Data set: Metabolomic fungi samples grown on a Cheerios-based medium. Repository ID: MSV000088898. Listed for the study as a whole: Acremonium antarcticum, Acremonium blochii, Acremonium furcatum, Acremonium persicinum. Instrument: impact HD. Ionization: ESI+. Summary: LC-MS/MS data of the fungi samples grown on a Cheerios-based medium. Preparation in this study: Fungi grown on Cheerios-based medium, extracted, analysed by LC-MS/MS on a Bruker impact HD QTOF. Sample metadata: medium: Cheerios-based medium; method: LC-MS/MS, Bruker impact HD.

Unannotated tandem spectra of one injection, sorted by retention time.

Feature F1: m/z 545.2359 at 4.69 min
Dominant, 60-100%: [431.2047, 545.2371]
Minor, 5-25%: [167.0319, 357.2048, 401.1947, 419.2043, 429.1911, 432.2086]
Trace, 0-5%: [109.1019, 133.1006, 153.0547, 263.1642, 285.1436, 287.1616, 303.1570, 430.1907, 433.2110, 447.2007]

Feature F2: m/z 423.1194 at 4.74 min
Dominant, 60-100%: [153.0784]
Major, 25-60%: [138.0548, 152.0707]
Minor, 5-25%: [93.0573, 109.0522, 124.0756, 154.0829, 174.1155, 245.2017, 270.0403]
Trace, 0-5%: [92.0499, 110.0593, 122.0605, 123.0766, 125.0599, 139.0596, 173.1087, 216.0427]

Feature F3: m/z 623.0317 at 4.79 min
Dominant, 60-100%: [540.0052, 623.0323]
Major, 25-60%: [477.9892, 558.0162]
Minor, 5-25%: [289.9417, 393.9697, 413.9766, 415.9728, 455.9860, 457.9812, 475.9924, 541.0092]
Trace, 0-5%: [331.9530, 351.9605, 478.9796, 559.0212]

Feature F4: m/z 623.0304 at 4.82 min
Dominant, 60-100%: [540.0071, 623.0323]
Major, 25-60%: [477.9893]
Minor, 5-25%: [289.9436, 331.9549, 351.9604, 393.9722, 413.9782, 415.9738, 455.9869, 475.9949, 541.0049, 558.0164]
Trace, 0-5%: [95.0853, 97.0650, 291.9383, 395.9694, 457.9853]

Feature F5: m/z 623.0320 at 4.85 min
Dominant, 60-100%: [540.0048, 623.0330]
Major, 25-60%: [477.9903, 558.0176]
Minor, 5-25%: [155.0709, 195.0638, 281.1005, 281.1741, 331.9542, 367.1360, 393.9711, 413.9744, 415.9725, 447.2022, 453.1768, 455.9896, 475.9938, 541.0083]

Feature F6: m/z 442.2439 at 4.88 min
Dominant, 60-100%: [235.1690, 281.1749]
Major, 25-60%: [121.0644, 123.0807, 153.0529, 236.1746, 282.1805]
Minor, 5-25%: [97.0631, 109.0648, 111.0459, 123.0390, 125.0562, 151.0742, 165.0903, 181.0846, 193.0818, 197.0829, 225.1523]

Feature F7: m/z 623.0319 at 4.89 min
Dominant, 60-100%: [540.0065, 623.0325]
Major, 25-60%: [477.9900]
Minor, 5-25%: [331.9551, 351.9600, 393.9700, 413.9738, 415.9740, 455.9850, 475.9933, 541.0085, 558.0168]
Trace, 0-5%: [95.0855, 269.9394, 289.9467, 457.9785]

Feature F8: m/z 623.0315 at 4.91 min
Dominant, 60-100%: [540.0041, 623.0321]
Major, 25-60%: [477.9891, 558.0152]
Minor, 5-25%: [289.9461, 331.9545, 393.9703, 413.9784, 415.9768, 455.9879, 475.9950, 541.0069]
Trace, 0-5%: [123.0806, 291.9395, 351.9622, 353.9549, 457.9810, 478.9820]

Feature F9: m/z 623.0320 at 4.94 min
Dominant, 60-100%: [540.0073, 623.0322]
Major, 25-60%: [477.9886]
Minor, 5-25%: [113.0596, 289.9447, 331.9544, 351.9602, 393.9717, 413.9743, 415.9709, 455.9859, 475.9924, 541.0117, 558.0179]
Trace, 0-5%: [329.9579, 457.9862, 478.9896, 559.0221]

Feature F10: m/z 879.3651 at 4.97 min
Dominant, 60-100%: [235.1695, 379.2124]
Major, 25-60%: [263.1640]
Minor, 5-25%: [153.0540, 167.0701, 189.1278, 207.1001, 207.1382, 217.1592, 236.1744, 245.1554, 251.0910, 264.1692, 281.1740, 323.1864, 380.2159]
Trace, 0-5%: [121.0656, 147.1169]

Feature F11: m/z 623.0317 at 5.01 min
Dominant, 60-100%: [540.0050, 623.0320]
Major, 25-60%: [477.9885]
Minor, 5-25%: [137.0583, 289.9397, 331.9537, 351.9610, 393.9704, 413.9754, 415.9714, 455.9857, 475.9942, 541.0098, 558.0163]
Trace, 0-5%: [291.9385, 319.2272, 333.9502, 353.9553]

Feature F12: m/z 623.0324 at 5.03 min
Dominant, 60-100%: [540.0060, 623.0321]
Major, 25-60%: [558.0181]
Minor, 5-25%: [137.0578, 289.9474, 331.9556, 333.9481, 351.9612, 393.9693, 413.9777, 415.9739, 455.9833, 475.9905, 477.9894, 541.0085]
Trace, 0-5%: [373.9628, 391.2167, 478.9894]

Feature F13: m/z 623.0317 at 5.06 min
Dominant, 60-100%: [540.0063, 623.0328]
Major, 25-60%: [477.9898, 558.0181]
Minor, 5-25%: [289.9468, 331.9534, 351.9629, 393.9706, 413.9779, 415.9727, 455.9892, 457.9842, 475.9959, 478.9879, 541.0077]
Trace, 0-5%: [329.9605, 353.9559, 559.0195]

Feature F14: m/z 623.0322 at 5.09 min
Dominant, 60-100%: [540.0052, 623.0328]
Major, 25-60%: [477.9907, 558.0151]
Minor, 5-25%: [123.0416, 289.9453, 331.9557, 351.9591, 393.9710, 413.9759, 415.9751, 455.9867, 475.9914, 541.0030, 621.4158]
Trace, 0-5%: [287.9494, 353.9524, 478.9921]

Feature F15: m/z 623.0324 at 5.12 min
Dominant, 60-100%: [540.0073, 623.0314]
Major, 25-60%: [558.0181]
Minor, 5-25%: [123.0403, 289.9419, 290.9281, 331.9549, 351.9613, 393.9702, 413.9780, 415.9736, 455.9903, 475.9927, 477.9904, 541.0080, 621.3246]
Trace, 0-5%: [353.9536, 457.9833]

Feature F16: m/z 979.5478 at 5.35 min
Dominant, 60-100%: [334.1760, 346.1755, 445.2456]
Major, 25-60%: [360.1904, 446.2480, 542.2973, 638.3897, 841.4796]
Minor, 5-25%: [199.1108, 318.1823, 347.1808, 361.1966, 397.2410, 457.2461, 516.2879, 543.3004, 639.3901, 756.4246]

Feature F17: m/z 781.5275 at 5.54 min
Dominant, 60-100%: [781.5272]
Minor, 5-25%: [184.0732]
Trace, 0-5%: [115.0744, 123.0445, 123.0778, 131.0730, 137.0598, 181.0823, 195.1000, 211.0938, 221.1163, 235.1302, 237.1101, 251.1248, 323.1454, 329.1572, 381.1896, 407.2065]

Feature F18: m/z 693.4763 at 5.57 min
Dominant, 60-100%: [693.4748]
Trace, 0-5%: [121.0666, 123.0412, 123.0789, 137.0579, 153.0529, 169.0836, 177.1260, 197.0799, 209.0763, 223.0936, 237.1118, 253.1054, 291.1564, 329.1578, 341.2678, 355.2832, 409.1890]

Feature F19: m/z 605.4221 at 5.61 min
Dominant, 60-100%: [603.3138, 605.4216]
Major, 25-60%: [123.0407]
Minor, 5-25%: [97.0652, 115.0742, 123.0826, 137.0581, 155.1050, 193.0838, 197.0815, 237.1092, 255.1218, 271.1143, 291.1188, 307.1504, 309.1653, 345.1536, 361.2658]

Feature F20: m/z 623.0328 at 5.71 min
Dominant, 60-100%: [540.0060, 623.0317]
Major, 25-60%: [477.9870]
Minor, 5-25%: [331.9557, 393.9731, 413.9789, 415.9723, 455.9860, 475.9933, 541.0120, 558.0190]
Trace, 0-5%: [195.0981, 209.0781, 279.1195, 290.9277, 307.1532, 351.9607, 559.0174]

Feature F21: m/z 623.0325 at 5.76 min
Dominant, 60-100%: [540.0074, 623.0333]
Major, 25-60%: [477.9895, 620.4443]
Minor, 5-25%: [331.9549, 351.9636, 393.9702, 413.9805, 415.9747, 455.9905, 475.9949, 541.0109, 558.0159, 619.4399, 621.4451]
Trace, 0-5%: [123.0415, 193.0826, 457.9840]

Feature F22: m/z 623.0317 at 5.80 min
Dominant, 60-100%: [540.0062, 623.0330]
Major, 25-60%: [477.9890]
Minor, 5-25%: [289.9439, 331.9523, 351.9615, 393.9734, 413.9789, 415.9713, 455.9870, 475.9952, 541.0074, 558.0189, 620.4355]
Trace, 0-5%: [269.9373, 274.9306, 291.9427, 559.0231]

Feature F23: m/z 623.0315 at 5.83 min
Dominant, 60-100%: [540.0063, 623.0332]
Major, 25-60%: [558.0178]
Minor, 5-25%: [123.0798, 331.9533, 355.2843, 393.9709, 413.9757, 415.9712, 455.9865, 475.9936, 477.9897, 541.0088]
Trace, 0-5%: [125.9907, 181.0850, 395.9666, 457.9889, 620.4389]

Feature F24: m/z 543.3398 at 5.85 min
Dominant, 60-100%: [407.2419, 543.3407]
Minor, 5-25%: [109.0651, 123.0416, 123.0796, 125.0935, 137.0571, 139.0748, 149.0731, 153.0557, 181.0836, 195.1012, 197.0786, 209.0791, 255.1222, 293.1362, 334.2747, 408.2421]

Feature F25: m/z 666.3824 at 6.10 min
Dominant, 60-100%: [407.2410]
Major, 25-60%: [408.2446]
Minor, 5-25%: [123.0430, 123.0781, 169.0840, 191.0677, 193.0820, 197.0788, 223.0955, 237.1113, 255.1187, 266.1496, 295.1541, 309.1680, 329.1534, 337.1647, 381.1940, 421.2585]

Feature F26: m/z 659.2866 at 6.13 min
Dominant, 60-100%: [659.2866]
Major, 25-60%: [123.0414]
Minor, 5-25%: [113.0596, 121.0604, 137.0559, 179.1053, 181.0842, 183.0653, 209.0793, 255.1255, 295.1536, 311.1469, 313.1600, 329.1580, 330.1618, 341.1581, 343.1742, 403.3222]

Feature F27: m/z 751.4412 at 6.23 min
Dominant, 60-100%: [493.3687]
Major, 25-60%: [494.3710]
Minor, 5-25%: [369.2411, 377.2115, 379.2293, 401.3217, 419.3314, 420.3337, 421.3470, 447.3250, 457.3456, 475.3566, 476.3604, 495.3745, 503.3523, 504.3542, 521.3644, 522.3661]

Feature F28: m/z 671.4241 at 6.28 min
Dominant, 60-100%: [360.2151, 671.4251]
Major, 25-60%: [407.2404]
Minor, 5-25%: [123.0417, 181.0851, 195.1000, 329.1557, 361.2170, 408.2449]
Trace, 0-5%: [137.0553, 179.0663, 197.0785, 209.0795, 237.1131, 255.1206, 265.1410, 313.1609, 450.2711]

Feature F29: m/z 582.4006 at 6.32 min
Dominant, 60-100%: [230.1176, 232.1334, 276.1235]
Major, 25-60%: [204.1380, 248.1280, 294.1344, 302.1036, 304.1186, 322.1293]
Minor, 5-25%: [169.0491, 179.0338, 202.1230, 231.1212, 233.1365, 258.1125, 260.1295, 277.1263, 278.1385]

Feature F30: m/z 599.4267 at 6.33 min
Dominant, 60-100%: [546.3038]
Major, 25-60%: [230.1174, 232.1335, 276.1239, 302.1030]
Minor, 5-25%: [123.0419, 123.0794, 181.0834, 195.0999, 209.0788, 304.1168, 322.1273, 329.1563, 332.1861, 376.1776, 428.2444, 528.2939, 547.3094]

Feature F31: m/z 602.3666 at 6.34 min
Dominant, 60-100%: [602.3670]
Minor, 5-25%: [353.1740, 546.3031]
Trace, 0-5%: [137.0583, 181.0847, 195.0997, 237.0937, 251.1092, 279.1034, 313.1626, 329.1573, 354.1748, 428.2413, 472.2332, 490.2389, 528.2968, 547.3079, 548.3154]

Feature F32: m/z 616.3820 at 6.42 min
Dominant, 60-100%: [616.3816]
Major, 25-60%: [562.3355]
Minor, 5-25%: [123.0415, 137.0567, 183.0619, 197.0807, 244.1343, 246.1505, 255.1180, 290.1398, 295.0970, 295.1492, 313.1615, 318.1359, 329.1594, 336.1445, 560.3183, 563.3372]

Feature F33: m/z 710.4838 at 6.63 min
Dominant, 60-100%: [284.1284, 302.1392, 330.1341, 348.1443, 376.1393]
Major, 25-60%: [286.1435, 312.1238, 358.1293, 386.1966, 394.1515, 404.2074]
Minor, 5-25%: [256.1327, 304.1547, 314.1381, 332.1487, 358.2017, 377.1427, 450.2126]

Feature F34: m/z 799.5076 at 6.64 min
Dominant, 60-100%: [799.5092]
Major, 25-60%: [407.2385, 578.3494]
Minor, 5-25%: [123.0410, 137.0567, 181.0820, 255.1208, 311.1476, 408.2405, 429.2015, 430.2093, 447.2134, 488.2978, 504.2825, 577.3500, 579.3535, 652.4267, 663.4103]

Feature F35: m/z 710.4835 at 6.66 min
Dominant, 60-100%: [284.1285, 302.1384, 330.1339, 376.1393, 386.1961]
Major, 25-60%: [286.1431, 312.1228, 348.1451, 358.1296, 358.2021, 374.1236]
Minor, 5-25%: [256.1329, 328.1183, 331.1374, 332.1460, 394.1505, 404.2082, 460.2694]

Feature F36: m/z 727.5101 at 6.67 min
Dominant, 60-100%: [674.3895]
Major, 25-60%: [284.1274, 302.1397, 330.1343, 374.1213, 376.1393, 386.1969, 675.3904, 676.4026]
Minor, 5-25%: [123.0410, 137.0577, 181.0837, 237.1079, 279.1574, 358.2041, 385.1829, 430.1841, 460.2693]

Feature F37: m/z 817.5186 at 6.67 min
Dominant, 60-100%: [817.5213]
Minor, 5-25%: [123.0410]
Trace, 0-5%: [99.0438, 123.0821, 137.0581, 181.0824, 193.0811, 195.1019, 209.0811, 211.0954, 223.0951, 255.1202, 267.1152, 329.1559, 341.1554, 443.2274, 457.2437, 761.4573]

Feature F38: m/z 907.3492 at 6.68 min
Dominant, 60-100%: [651.4067, 907.3549]
Minor, 5-25%: [123.0392, 137.0559, 153.0482, 179.1030, 195.0973, 197.0769, 209.0804, 223.0899, 237.1129, 239.1228, 267.1195, 403.1957, 407.2424, 443.2290, 469.2263, 652.4164]

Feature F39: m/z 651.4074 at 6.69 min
Dominant, 60-100%: [651.4079]
Major, 25-60%: [649.3918]
Minor, 5-25%: [595.3458]
Trace, 0-5%: [122.0965, 123.0418, 137.0561, 193.0849, 195.0983, 197.0805, 209.0779, 223.0950, 237.1078, 279.1568, 329.1539, 521.2728, 593.3297, 594.3326, 596.3456]

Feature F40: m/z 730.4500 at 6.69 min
Dominant, 60-100%: [730.4495]
Minor, 5-25%: [123.0413, 181.0831, 209.0788, 255.1189, 674.3912, 676.4017]
Trace, 0-5%: [137.0565, 183.0623, 195.1003, 197.0783, 223.0959, 237.1093, 279.1545, 283.1155, 329.1582, 353.1562, 385.1870]

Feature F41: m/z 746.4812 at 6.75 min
Dominant, 60-100%: [746.4813]
Major, 25-60%: [744.4659]
Trace, 0-5%: [123.0410, 197.0793, 255.1212, 453.1918, 688.3986, 689.4022, 690.4193, 691.4238]

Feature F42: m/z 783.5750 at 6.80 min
Dominant, 60-100%: [393.2979]
Major, 25-60%: [413.2667]
Minor, 5-25%: [301.1413, 394.3012, 414.2701]
Trace, 0-5%: [184.0736, 395.3043, 415.2794]

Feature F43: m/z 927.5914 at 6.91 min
Dominant, 60-100%: [927.5912]
Minor, 5-25%: [219.1223, 407.2406, 616.3819]
Trace, 0-5%: [123.0416, 151.0750, 181.0829, 197.0765, 209.0774, 266.1505, 279.1595, 293.1358, 347.2047, 408.2468, 617.3857, 663.4077, 705.4349, 925.6200]

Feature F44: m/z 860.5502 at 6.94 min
Dominant, 60-100%: [860.5500]
Minor, 5-25%: [858.5336]
Trace, 0-5%: [804.4863, 805.4885]

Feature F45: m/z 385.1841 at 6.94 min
Dominant, 60-100%: [123.0407, 255.1207]
Major, 25-60%: [121.0624, 181.0820, 183.0637]
Minor, 5-25%: [121.1023, 123.0793, 123.1177, 137.0592, 165.0520, 179.0700, 179.1053, 195.1000, 197.0772, 237.1076, 253.1018, 256.1223, 385.1865]

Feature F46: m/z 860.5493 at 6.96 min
Dominant, 60-100%: [860.5491]
Minor, 5-25%: [858.5339]
Trace, 0-5%: [802.4702, 804.4874, 805.4882]

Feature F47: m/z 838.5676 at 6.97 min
Dominant, 60-100%: [402.1548]
Major, 25-60%: [356.1495, 384.1440, 403.1587, 420.1664, 448.1612, 458.2181, 514.2803]
Minor, 5-25%: [310.1436, 338.1398, 374.1597, 385.1443, 412.2133, 430.1475, 440.2059, 459.2177, 504.2214, 515.2827]

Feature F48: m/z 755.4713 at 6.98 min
Dominant, 60-100%: [755.4706]
Major, 25-60%: [184.0737]
Minor, 5-25%: [123.0415, 137.0570, 181.0838, 223.0964, 301.0692, 303.0851, 319.0812, 321.0995, 331.1535, 339.1088, 367.1015, 375.1436, 377.1602, 397.1849, 433.2203, 753.4540]

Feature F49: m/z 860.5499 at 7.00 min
Dominant, 60-100%: [860.5490]
Major, 25-60%: [858.5339]
Minor, 5-25%: [471.2380, 527.3002]
Trace, 0-5%: [123.0408, 181.0838, 197.0786, 209.0797, 255.1222, 311.1490, 415.1759, 416.1805, 472.2422, 528.3025, 581.2401, 619.2904, 802.4784, 804.4832]

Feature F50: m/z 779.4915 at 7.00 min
Dominant, 60-100%: [779.4922]
Major, 25-60%: [777.4772]
Trace, 0-5%: [123.0414, 184.0737, 193.0829, 197.0796, 209.0789, 237.1124, 403.1979, 649.3506, 721.4128, 722.4202, 723.4281, 724.4341]

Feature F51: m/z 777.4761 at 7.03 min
Dominant, 60-100%: [777.4763]
Minor, 5-25%: [721.4154]
Trace, 0-5%: [123.0422, 137.0575, 181.0867, 197.0772, 209.0769, 255.1191, 279.1576, 387.1964, 405.2251, 433.2258, 647.3423, 722.4143, 723.4267, 724.4319, 774.5121, 775.5190]

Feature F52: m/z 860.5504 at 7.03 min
Dominant, 60-100%: [860.5493]
Minor, 5-25%: [858.5373]
Trace, 0-5%: [123.0423, 137.0574, 181.0839, 195.1004, 197.0793, 207.0994, 209.0812, 237.1092, 253.1033, 255.1188, 269.1330, 381.1881, 415.1829, 443.2232, 471.2312, 804.4944]

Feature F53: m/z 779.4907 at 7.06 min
Dominant, 60-100%: [779.4909]
Minor, 5-25%: [777.4749]
Trace, 0-5%: [123.0418, 137.0565, 184.0724, 193.0850, 197.0806, 209.0789, 223.0954, 225.0719, 253.1062, 255.1212, 329.1541, 341.1614, 649.3607, 721.4084, 723.4285, 724.4208]

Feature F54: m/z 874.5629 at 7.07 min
Dominant, 60-100%: [872.5497, 874.5645]
Trace, 0-5%: [209.0780, 816.4869, 818.4949]

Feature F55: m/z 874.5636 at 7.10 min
Dominant, 60-100%: [872.5490, 874.5621]
Minor, 5-25%: [137.0565]
Trace, 0-5%: [123.0403, 181.0845, 197.0777, 209.0798, 237.1091, 253.1067, 255.1193, 267.1199, 269.1362, 295.1488, 390.1906, 459.2169, 791.4956, 812.5278, 818.5060]

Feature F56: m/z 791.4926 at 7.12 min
Dominant, 60-100%: [791.4924]
Trace, 0-5%: [661.3577, 735.4293, 736.4346]

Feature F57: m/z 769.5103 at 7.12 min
Dominant, 60-100%: [333.0977]
Major, 25-60%: [287.0912, 315.0864, 351.1079, 379.1034, 389.1601, 435.1657, 445.2231]
Minor, 5-25%: [269.0812, 305.1021, 316.0903, 334.1012, 343.1555, 361.0927, 371.1510, 407.1679, 446.2252, 463.2324]

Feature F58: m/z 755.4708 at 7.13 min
Dominant, 60-100%: [755.4704]
Major, 25-60%: [184.0738]
Minor, 5-25%: [123.0430, 137.0569, 197.0778, 209.0787, 237.1109, 251.1264, 255.1197, 295.1509, 329.1597, 341.1623, 381.1949]
Trace, 0-5%: [193.0838, 211.0938, 387.1990, 699.4030, 753.4472]

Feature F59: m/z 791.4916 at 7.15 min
Dominant, 60-100%: [791.4918]
Trace, 0-5%: [661.3530, 735.4285, 736.4349, 788.5346]

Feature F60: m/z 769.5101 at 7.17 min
Dominant, 60-100%: [269.0814]
Major, 25-60%: [343.1553, 417.2276, 445.2240, 519.2969]
Minor, 5-25%: [227.0707, 241.0857, 270.0846, 287.0923, 315.0872, 315.1588, 344.1602, 361.1660, 371.1487, 389.1610, 389.2334, 418.2309, 491.3015]

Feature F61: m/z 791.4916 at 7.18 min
Dominant, 60-100%: [791.4922]
Minor, 5-25%: [735.4300]
Trace, 0-5%: [123.0430, 279.1553, 661.3505, 736.4317]

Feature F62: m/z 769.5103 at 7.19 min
Dominant, 60-100%: [767.4707]
Major, 25-60%: [269.0797, 343.1561, 417.2263, 766.5203]
Minor, 5-25%: [123.0413, 137.0575, 181.0842, 197.0799, 209.0772, 237.1098, 241.0875, 315.1594, 369.1855, 379.1042, 445.2219, 491.3046, 519.2974]

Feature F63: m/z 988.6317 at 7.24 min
Dominant, 60-100%: [988.6327]
Minor, 5-25%: [986.6210]
Trace, 0-5%: [123.0403, 181.0841, 197.0767, 223.0888, 255.1177, 267.1164, 279.1540, 325.1634, 425.2044, 441.2032, 459.2125, 531.2531, 614.4376, 615.4500, 831.4614, 932.5648]

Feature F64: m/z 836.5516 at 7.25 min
Dominant, 60-100%: [836.5524]
Major, 25-60%: [688.4062]
Minor, 5-25%: [123.0420, 237.1101, 255.1210, 632.4140, 660.4093, 689.4078, 734.4808]
Trace, 0-5%: [137.0571, 410.1956, 484.2729, 558.3431, 586.3403, 632.3438, 690.4131, 735.4797, 762.4805]

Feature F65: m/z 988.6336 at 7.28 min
Dominant, 60-100%: [988.6331]
Minor, 5-25%: [986.6174]
Trace, 0-5%: [932.5706, 933.5829]

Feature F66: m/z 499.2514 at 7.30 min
Dominant, 60-100%: [123.0410, 181.0826]
Major, 25-60%: [122.0975, 179.0680, 179.1043, 195.0989, 197.0793, 209.0801, 223.0936, 237.1117, 237.1458, 251.1235, 253.1032, 255.1196, 267.1211, 295.1518, 369.1883, 497.2414]

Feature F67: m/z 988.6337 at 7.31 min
Dominant, 60-100%: [988.6319]
Major, 25-60%: [986.6179]
Trace, 0-5%: [123.0393, 181.0866, 930.5546, 931.5479, 932.5734, 933.5878]

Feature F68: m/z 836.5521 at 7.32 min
Dominant, 60-100%: [836.5529]
Major, 25-60%: [688.4059]
Minor, 5-25%: [123.0410, 181.0836, 237.1141, 255.1182, 394.2006, 484.2717, 512.2632, 558.3414, 586.3383, 587.3385, 614.3345, 689.4122, 734.4805, 735.4850, 762.4780]
Trace, 0-5%: [661.4124]

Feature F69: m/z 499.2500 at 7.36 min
Dominant, 60-100%: [123.0413]
Major, 25-60%: [122.0958, 137.0573, 163.0741, 179.0679, 181.0830, 183.0623, 195.0998, 209.0778, 223.0920, 237.1090, 253.1070, 255.1216, 267.1212, 497.2756]
Minor, 5-25%: [121.0613, 197.0791, 499.2507]

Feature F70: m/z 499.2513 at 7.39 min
Dominant, 60-100%: [123.0410, 181.0826]
Major, 25-60%: [121.0615, 122.0976, 137.0565, 177.0879, 179.1070, 183.0632, 195.1004, 209.0780, 223.0943, 237.1089, 255.1210, 295.1528, 369.1841]
Minor, 5-25%: [253.1439, 267.1231, 309.1700]

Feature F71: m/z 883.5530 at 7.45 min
Dominant, 60-100%: [883.5534]
Trace, 0-5%: [123.0436, 137.0540, 181.0825, 195.0971, 209.0798, 223.0936, 237.1105, 255.1212, 337.1643, 415.1948, 453.2503, 459.2296, 483.2609, 561.3127, 827.4921, 828.4968, 881.5455]

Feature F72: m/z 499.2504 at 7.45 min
Dominant, 60-100%: [123.0410]
Major, 25-60%: [122.0955, 163.0720, 179.1039, 181.0834, 193.0848, 195.0992, 223.0917, 235.1283, 237.1122, 255.1195, 295.1497, 367.1725]
Minor, 5-25%: [183.0636, 197.0756, 209.0785, 251.1261, 253.1081]

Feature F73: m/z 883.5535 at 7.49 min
Dominant, 60-100%: [883.5551]
Minor, 5-25%: [123.0408, 181.0847]
Trace, 0-5%: [137.0596, 193.0824, 195.0995, 197.0769, 209.0808, 235.1349, 253.1004, 255.1209, 281.1360, 295.1467, 309.1264, 369.1882, 467.2527, 827.4899, 881.5328]

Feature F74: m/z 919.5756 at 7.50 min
Dominant, 60-100%: [919.5745]
Trace, 0-5%: [123.0419, 266.1495, 279.1588, 863.5107, 864.5144, 916.6118, 917.6141]
